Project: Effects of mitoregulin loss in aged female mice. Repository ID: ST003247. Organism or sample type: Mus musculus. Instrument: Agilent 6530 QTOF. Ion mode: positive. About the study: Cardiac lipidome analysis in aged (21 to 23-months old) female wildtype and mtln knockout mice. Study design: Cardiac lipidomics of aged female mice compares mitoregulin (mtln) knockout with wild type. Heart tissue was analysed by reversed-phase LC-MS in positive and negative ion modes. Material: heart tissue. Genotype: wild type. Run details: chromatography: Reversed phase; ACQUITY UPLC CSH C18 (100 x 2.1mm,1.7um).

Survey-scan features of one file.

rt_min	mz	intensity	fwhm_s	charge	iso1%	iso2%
4.40	854.553	2.5e3	5	1	59	55
4.40	1008.146	2.4e3	28	2	112	-
4.40	420.338	2.3e3	6	-	-	-
4.40	424.339	2.1e3	20	-	-	-
4.40	377.271	2.0e3	5	-	-	-
4.40	464.380	2.0e3	9	-	-	-
4.40	870.548	1.8e3	5	-	-	-
4.40	279.158	1.8e3	5	-	-	-
4.40	690.934	1.6e3	28	-	-	-
4.41	437.194	1.2e4	15	1	30	-
4.41	516.333	4.1e3	41	-	-	-
4.41	172.881	3.9e3	4	-	-	-
4.41	274.273	3.7e3	4	-	-	-
4.41	261.140	2.9e3	9	-	-	-
4.41	546.358	2.7e3	22	-	-	-
4.41	646.423	2.6e3	28	-	-	-
4.41	604.387	2.5e3	10	-	-	-
4.41	804.839	2.4e3	8	3	156	-
4.41	453.168	2.4e3	18	-	-	-
4.41	613.384	2.3e3	5	2	69	-
4.42	466.459	3.6e3	3	-	-	-
4.42	422.324	3.4e3	5	1	39	-
4.42	838.554	3.1e3	5	1	59	36
4.42	603.881	1.8e3	9	-	-	-
4.42	242.211	1.7e3	4	-	-	-
4.42	488.306	1.7e3	25	-	-	-
4.42	810.543	1.7e3	23	-	-	-
4.43	256.176	3.5e3	328	-	-	-
4.43	447.309	2.9e3	5	-	-	-
4.43	289.292	2.3e3	43	-	-	-
4.45	111.117	2.1e4	4	1	9	-
4.45	125.132	1.7e4	4	1	11	-
4.45	167.179	1.5e4	4	1	14	-
4.45	139.148	1.5e4	4	1	11	-
4.45	153.163	1.4e4	4	1	14	-
4.45	641.595	1.4e4	4	1	45	11
4.45	181.195	1.3e4	4	1	15	-
4.45	666.639	1.3e4	4	1	46	-
4.45	316.319	1.2e4	6	1	27	-
4.45	195.211	1.2e4	4	-	-	-
4.45	625.622	8.9e3	4	1	48	-
4.45	209.226	8.3e3	4	-	-	-
4.45	113.130	4.3e3	14	-	-	-
4.45	223.242	4.2e3	4	-	-	-
4.45	183.210	4.1e3	4	-	-	-
4.45	688.622	3.2e3	4	-	-	-
4.45	395.293	3.0e3	5	-	-	-
4.45	444.439	2.9e3	4	-	-	-
4.45	197.225	2.1e3	4	-	-	-
4.45	155.179	2.0e3	4	-	-	-
4.45	672.648	1.9e3	4	1	54	-
4.45	141.163	1.8e3	3	-	-	-
4.45	169.194	1.8e3	4	-	-	-
4.46	363.344	9.8e3	4	1	27	-
4.46	355.320	6.3e3	4	-	-	-
4.46	295.299	4.6e3	4	1	30	-
4.46	402.393	3.7e3	5	-	-	-
4.46	327.337	2.9e3	5	-	-	-
4.46	456.438	2.8e3	4	-	-	-
4.46	665.326	2.5e3	4	-	-	-
4.46	394.365	2.2e3	14	-	-	-
4.46	416.352	2.1e3	7	-	-	-
4.46	372.334	2.0e3	4	-	-	-
4.46	127.147	1.9e3	4	-	-	-
4.49	804.470	8.0e3	5	-	-	-
4.49	806.469	6.8e3	4	1	40	24
4.49	805.484	4.8e3	5	-	-	-
4.49	217.105	4.5e3	8	-	-	-
4.49	402.738	4.0e3	4	-	-	-
4.49	403.739	3.2e3	4	-	-	-
4.49	403.245	2.5e3	4	-	-	-
4.49	348.325	2.2e3	5	-	-	-
4.49	549.364	1.7e3	16	-	-	-
4.51	628.195	3.8e3	5	1	66	49
4.51	682.435	2.3e3	19	-	-	-
4.51	783.456	1.9e3	4	2	95	-
4.52	690.600	2.7e3	4	1	59	-
4.53	458.403	4.3e3	11	1	48	-
4.53	426.359	3.4e3	17	-	-	-
4.53	480.386	3.4e3	13	-	-	-
4.53	796.517	1.8e3	7	1	52	-
4.53	526.867	1.8e3	40	-	-	-
4.54	381.297	2.6e4	3	1	23	-
4.54	739.605	2.4e4	4	1	48	14
4.54	365.324	4.7e3	6	-	-	-
4.54	747.587	2.1e3	4	1	50	-
4.55	359.316	1.8e4	4	1	23	-
4.55	376.341	1.2e4	4	-	-	-
4.55	254.211	4.0e3	4	-	-	-
4.55	450.429	3.1e3	5	-	-	-
4.55	516.336	2.9e3	11	-	-	-
4.55	341.306	2.8e3	4	-	-	-
4.55	397.276	2.6e3	3	-	-	-
4.55	526.373	2.5e3	6	-	-	-
4.55	742.627	2.2e3	3	-	-	-
4.55	723.631	2.1e3	4	1	44	-
4.55	795.506	1.6e3	6	-	-	-
4.57	436.340	2.0e4	4	1	32	-
4.57	256.226	1.7e4	4	1	17	-
4.57	501.462	7.0e3	4	1	32	-
4.57	131.033	3.7e3	4	-	-	-
4.57	515.477	3.7e3	4	1	39	-
4.57	113.023	2.0e3	4	-	-	-
4.57	538.424	1.9e3	6	-	-	-
4.57	272.222	1.6e3	5	-	-	-
4.58	355.284	2.5e4	4	1	23	-
4.58	377.267	9.3e3	5	1	23	-
4.58	442.389	4.6e3	3	1	33	15
4.58	243.161	4.4e3	4	-	-	-
4.58	400.342	2.6e3	15	-	-	-
4.58	564.425	2.1e3	4	-	-	-
4.58	438.273	1.8e3	4	2	76	-
4.58	724.793	1.7e3	8	3	77	-
4.59	584.030	8.4e3	6	3	100	-
4.59	875.541	7.8e3	6	2	111	-
4.59	645.629	3.4e3	4	-	-	-
4.59	356.347	2.4e3	14	-	-	-
4.59	646.650	2.0e3	4	-	-	-
4.59	438.525	1.7e3	5	-	-	-
4.59	515.329	1.7e3	9	-	-	-
4.60	671.645	1.1e4	4	1	40	16
4.60	319.299	3.2e3	4	-	-	-
4.60	342.332	2.5e3	9	-	-	-
4.61	460.271	2.1e3	11	-	-	-
4.61	430.367	1.7e3	6	-	-	-
4.62	767.611	3.9e3	6	1	49	-
4.62	408.379	2.2e3	5	1	42	-
4.62	384.785	2.0e3	4	-	-	-
4.62	556.456	1.7e3	8	-	-	-
4.64	526.394	3.6e3	3	-	-	-
4.64	384.317	2.3e3	5	-	-	-
4.64	525.902	2.0e3	11	-	-	-
4.68	721.357	9.3e3	6	1	50	22
4.68	772.464	8.2e3	5	1	56	25
4.68	744.431	6.0e3	5	1	51	22
4.68	565.301	3.7e3	6	1	43	-
4.68	798.483	3.6e3	5	1	58	-
4.68	737.330	2.4e3	6	1	52	29
4.68	578.377	2.3e3	29	-	-	-
4.70	540.366	3.8e3	33	-	-	-
4.70	395.256	3.7e3	4	-	-	-
4.70	444.404	3.6e3	4	1	36	-
4.70	245.175	3.5e3	5	-	-	-
4.70	115.039	2.3e3	4	-	-	-
4.70	133.050	2.2e3	4	-	-	-
4.70	735.572	1.9e3	4	-	-	-
4.70	598.464	1.7e3	5	-	-	-
4.71	436.341	1.6e4	5	1	27	6
4.71	256.226	1.4e4	5	1	15	-
4.71	501.463	8.2e3	5	1	35	8
4.71	272.222	5.8e3	4	-	-	-
4.71	452.313	3.4e3	5	1	30	-
4.71	769.562	2.8e3	4	1	54	-
4.71	278.209	2.7e3	5	-	-	-
4.71	640.412	1.8e3	10	-	-	-
4.71	249.207	1.8e3	4	-	-	-
4.72	492.405	1.2e4	6	1	37	9
4.72	429.241	5.9e3	6	1	41	-
4.72	283.176	4.1e3	259	-	-	-
4.72	254.211	3.8e3	4	-	-	-
4.72	113.131	3.2e3	5	-	-	-
4.72	803.536	3.1e3	4	1	66	-
4.72	361.268	2.8e3	4	-	-	-
4.72	459.417	2.4e3	4	-	-	-
4.72	464.373	2.1e3	7	-	-	-
4.73	478.390	2.0e4	6	1	33	8
4.73	149.023	5.5e3	6	-	-	-
4.73	756.506	3.5e3	4	1	57	-
4.73	466.462	3.0e3	5	1	39	-
4.73	526.374	2.4e3	10	-	-	-
4.73	279.160	2.4e3	6	-	-	-
4.73	397.295	1.7e3	10	-	-	-
4.73	805.512	1.6e3	21	-	-	-
4.74	293.320	1.6e3	4	-	-	-
4.75	514.483	1.4e4	4	1	49	-
4.77	388.341	1.3e4	6	1	28	7
4.77	340.286	8.8e3	5	2	49	-
4.77	338.341	5.5e3	9	1	28	-
4.77	784.575	2.0e3	4	-	-	-
4.77	430.371	1.8e3	8	-	-	-
4.77	555.509	1.7e3	5	-	-	-
4.78	458.421	1.8e4	4	1	30	-
4.78	388.343	1.5e4	6	1	25	6
4.78	472.437	1.0e4	4	1	41	-
4.78	409.273	6.4e3	4	1	28	-
4.78	679.563	5.1e3	5	1	51	-
4.78	416.373	4.6e3	5	1	29	-
4.78	763.608	3.8e3	3	1	49	-
4.78	259.190	2.8e3	5	-	-	-
4.78	129.054	1.9e3	4	-	-	-
4.79	698.341	1.2e4	4	1	43	15
4.79	434.319	5.7e3	6	2	58	-
4.79	768.420	5.0e3	4	1	50	-
4.79	782.441	4.8e3	4	1	62	20
4.79	867.628	3.9e3	4	1	57	17
4.79	703.298	2.6e3	4	1	35	-
4.79	187.060	1.7e3	26	-	-	-
4.79	449.322	1.6e3	8	-	-	-
4.79	377.321	1.6e3	5	-	-	-
4.80	324.326	7.3e3	5	1	21	-
4.81	225.132	2.0e3	61	-	-	-
4.83	354.337	4.0e3	5	-	-	-
4.83	665.546	2.4e3	5	1	45	-
4.83	368.426	1.8e3	6	-	-	-
4.83	173.079	1.7e3	33	-	-	-
4.83	113.107	1.7e3	5	-	-	-
4.84	317.145	6.2e3	26	-	-	-
4.84	331.160	3.6e3	23	1	19	-
4.84	405.303	3.5e3	4	-	-	-
4.84	411.345	2.5e3	6	-	-	-
4.84	593.405	1.7e3	5	-	-	-
4.85	503.323	2.0e3	22	-	-	-
4.85	460.274	1.7e3	12	-	-	-
4.86	239.222	2.8e3	30	-	-	-
4.86	728.494	2.2e3	5	-	-	-
4.86	398.324	1.8e3	4	-	-	-
4.86	851.509	1.7e3	3	-	-	-
4.87	767.614	8.6e3	5	1	50	14
4.87	384.313	6.4e3	5	-	-	-
4.87	261.132	3.8e3	21	-	-	-
4.87	427.283	1.9e3	24	-	-	-
4.90	795.575	2.4e3	4	1	58	-
4.91	826.583	1.3e4	4	1	53	18
4.91	840.595	4.9e3	5	1	57	24
4.91	761.461	2.8e3	5	1	56	-
4.91	526.381	2.4e3	4	-	-	-
4.91	484.435	2.2e3	6	1	39	-
4.91	812.568	1.7e3	4	1	55	-
4.92	621.311	1.2e4	4	1	37	8
4.92	659.267	7.2e3	4	1	39	17
4.92	666.368	5.3e3	4	1	39	-
4.92	694.400	3.7e3	4	-	-	-
4.92	684.469	3.2e3	5	1	56	-
4.92	736.446	2.8e3	4	1	46	-
4.92	725.458	2.4e3	6	-	-	-
4.92	720.424	2.3e3	4	-	-	-
4.93	422.398	2.0e3	6	1	34	-
4.94	510.459	2.0e3	6	1	39	-
4.96	225.208	3.3e3	31	-	-	-
4.96	580.433	2.3e3	6	1	31	-
4.96	211.192	1.7e3	28	-	-	-
4.96	526.862	1.6e3	4	-	-	-
4.97	544.329	4.9e3	4	2	61	-
4.97	545.329	4.2e3	4	2	52	-
4.97	628.477	3.4e3	6	-	-	-
4.97	560.424	3.2e3	14	-	-	-
4.97	574.436	2.5e3	4	-	-	-
4.97	823.563	2.4e3	24	-	-	-
4.97	473.317	2.2e3	5	1	40	-
4.97	263.179	2.2e3	5	-	-	-
4.97	1087.648	2.1e3	4	1	65	82
4.97	838.558	1.9e3	11	1	51	-
4.98	242.283	2.0e3	26	-	-	-
4.99	303.129	4.2e3	26	-	-	-
4.99	612.484	4.1e3	5	1	40	-
4.99	678.424	4.0e3	6	3	98	-
4.99	423.324	2.4e3	4	-	-	-
4.99	398.328	2.4e3	6	2	51	-
4.99	263.181	1.8e3	5	-	-	-
4.99	509.069	1.6e3	5	2	71	-
5.00	526.369	2.6e3	13	-	-	-
5.00	430.424	1.8e3	4	-	-	-
5.00	1017.130	1.7e3	6	2	108	-
5.00	820.547	1.6e3	7	1	56	-
5.02	606.440	2.0e3	6	1	44	-
5.03	242.284	2.2e3	238	1	19	-
5.04	390.335	7.5e3	5	-	-	-
5.04	368.353	6.7e3	5	1	24	-
5.04	822.563	3.8e3	23	-	-	-
5.04	757.678	3.4e3	4	1	54	-
5.04	717.688	3.2e3	4	1	72	-
5.04	374.360	2.5e3	4	-	-	-
5.04	406.311	1.6e3	9	-	-	-
5.05	420.323	1.7e3	9	-	-	-
5.06	427.254	8.8e3	5	1	46	24
5.06	467.244	8.2e3	6	1	40	21
5.06	590.434	7.4e3	4	1	38	-
5.06	576.417	7.2e3	5	1	44	-
5.06	506.340	4.5e3	4	1	33	-
5.06	489.313	4.1e3	4	-	-	-
5.06	702.213	3.1e3	6	-	-	-
5.06	307.336	2.6e3	8	1	25	-
5.06	385.366	2.0e3	5	-	-	-
5.06	462.290	2.0e3	6	1	46	28
5.06	367.356	1.6e3	6	-	-	-
5.07	502.318	4.1e3	21	-	-	-
5.07	476.325	3.6e3	30	1	30	-
5.07	703.213	2.3e3	5	-	-	-
5.07	562.409	1.9e3	6	1	41	-
5.07	704.213	1.7e3	5	1	43	-
5.09	884.545	6.1e3	9	1	60	-
5.09	642.436	4.9e3	5	1	44	16
5.09	712.511	3.3e3	4	1	47	-
5.09	702.214	3.1e3	6	-	-	-
5.11	441.298	3.7e3	13	-	-	-
5.11	623.646	3.2e3	3	-	-	-
5.11	422.398	2.2e3	10	1	43	-
5.11	444.381	2.1e3	6	-	-	-
5.12	694.467	1.9e3	6	-	-	-
5.13	239.149	1.1e4	331	-	-	-
5.13	494.494	2.1e3	4	1	42	-
5.13	687.676	1.8e3	6	-	-	-
5.15	425.446	3.7e3	11	-	-	-
5.16	437.194	5.2e3	12	-	-	-
5.17	355.369	2.6e4	6	1	28	4
5.17	321.317	6.1e3	6	1	26	-
5.17	716.692	4.7e3	5	1	60	-
5.18	319.336	1.1e4	5	1	24	-
5.18	1019.020	4.7e3	6	1	79	29
5.18	140.068	4.3e3	5	-	-	-
5.18	343.349	4.1e3	6	-	-	-
5.18	376.299	3.2e3	6	-	-	-
5.19	767.613	3.9e3	5	1	56	-
5.19	1006.663	3.3e3	4	1	54	-
5.19	302.304	2.5e3	6	-	-	-
5.20	566.443	8.5e3	5	1	38	12
5.20	860.545	4.1e3	4	1	63	26
5.22	419.324	1.4e4	5	1	32	7
5.22	484.330	1.6e3	9	2	51	-
5.23	100.112	2.5e3	277	-	-	-
5.24	385.331	6.8e3	6	1	26	-
5.24	506.421	3.3e3	12	1	38	-
5.24	472.436	1.6e3	6	-	-	-
5.25	520.436	1.9e3	23	-	-	-
5.25	438.198	1.6e3	11	-	-	-
5.26	502.319	2.9e3	61	-	-	-
5.26	584.477	1.7e3	6	-	-	-
5.28	458.397	3.2e3	5	1	31	-
5.28	362.300	2.6e3	12	-	-	-
5.28	736.447	2.3e3	4	1	50	-
5.28	666.369	2.0e3	5	1	48	-
5.29	436.415	4.0e3	5	1	36	-
5.29	442.301	1.9e3	21	-	-	-
5.29	656.485	1.8e3	4	1	58	-
5.30	836.544	7.1e3	6	1	51	-
5.31	826.541	2.1e3	8	1	57	28
5.31	168.121	1.8e3	63	-	-	-
5.32	413.267	2.7e3	26	-	-	-
5.34	421.364	5.4e3	5	1	30	-
5.34	441.299	4.9e3	16	-	-	-
5.34	321.351	1.6e3	4	-	-	-
5.35	694.468	1.7e4	4	1	47	14
5.35	764.547	7.8e3	4	1	55	21
5.35	778.564	3.4e3	4	1	54	25
5.35	407.315	2.7e3	10	-	-	-
5.36	795.644	2.5e3	5	1	54	-
5.36	358.367	1.9e3	80	-	-	-
5.36	242.286	1.7e3	4	-	-	-
5.36	962.735	1.7e3	5	-	-	-
5.37	481.875	6.3e3	6	2	60	-
5.37	698.484	2.3e3	5	-	-	-
5.37	398.333	1.9e3	7	-	-	-
5.37	431.308	1.9e3	4	-	-	-
5.39	934.639	1.3e4	4	1	59	21
5.39	939.595	8.2e3	4	1	60	20
5.39	955.570	7.9e3	5	1	67	26
5.42	187.060	1.8e3	55	-	-	-
5.43	685.918	2.6e3	5	2	88	-
5.43	458.282	1.6e3	6	-	-	-
5.44	575.906	3.0e3	6	2	74	-
5.45	812.545	1.7e3	8	1	55	-
5.47	547.519	2.2e3	5	1	45	-
5.47	587.513	1.7e3	5	1	35	-
5.47	537.533	1.6e3	5	-	-	-
5.47	228.198	1.6e3	50	-	-	-
5.48	436.414	4.0e3	6	1	36	-
5.49	433.365	9.1e3	4	1	29	7
5.49	458.396	2.9e3	6	1	40	-
5.49	333.351	1.9e3	6	-	-	-
5.49	523.520	1.6e3	6	1	47	-
5.51	670.469	1.7e4	5	1	45	16
5.51	541.264	1.1e4	6	1	51	24
5.51	740.547	8.0e3	4	1	48	17
5.51	525.902	4.4e3	6	2	76	-
5.51	754.562	3.6e3	4	1	46	19
5.51	536.310	3.3e3	5	1	48	24
5.51	557.237	2.7e3	5	1	42	29
5.51	519.283	2.0e3	4	-	-	-
5.52	1006.769	1.3e4	6	1	65	23
5.52	354.303	5.7e3	5	2	52	-
5.52	336.263	4.7e3	6	3	60	-
5.52	303.129	4.4e3	33	-	-	-
5.52	707.596	3.4e3	5	1	53	-
5.52	675.426	1.8e3	6	1	51	-
5.54	317.145	7.4e3	34	1	16	-
5.54	788.544	3.3e3	6	1	49	19
5.54	223.117	1.6e3	43	-	-	-
5.55	118.086	2.3e4	59	-	-	-
5.55	261.131	4.2e3	49	-	-	-
5.55	131.162	4.0e3	62	-	-	-
5.55	554.442	3.9e3	6	1	42	-
5.55	399.345	1.8e3	9	-	-	-
5.55	421.329	1.8e3	9	-	-	-
5.57	222.112	5.4e3	60	-	-	-
5.57	352.358	4.6e3	5	1	33	-
5.57	540.406	3.0e3	10	-	-	-
5.57	494.495	2.1e3	6	1	31	-
5.58	350.342	4.6e3	5	1	32	-
5.58	225.209	4.2e3	44	-	-	-
5.60	852.556	7.8e3	6	1	57	22
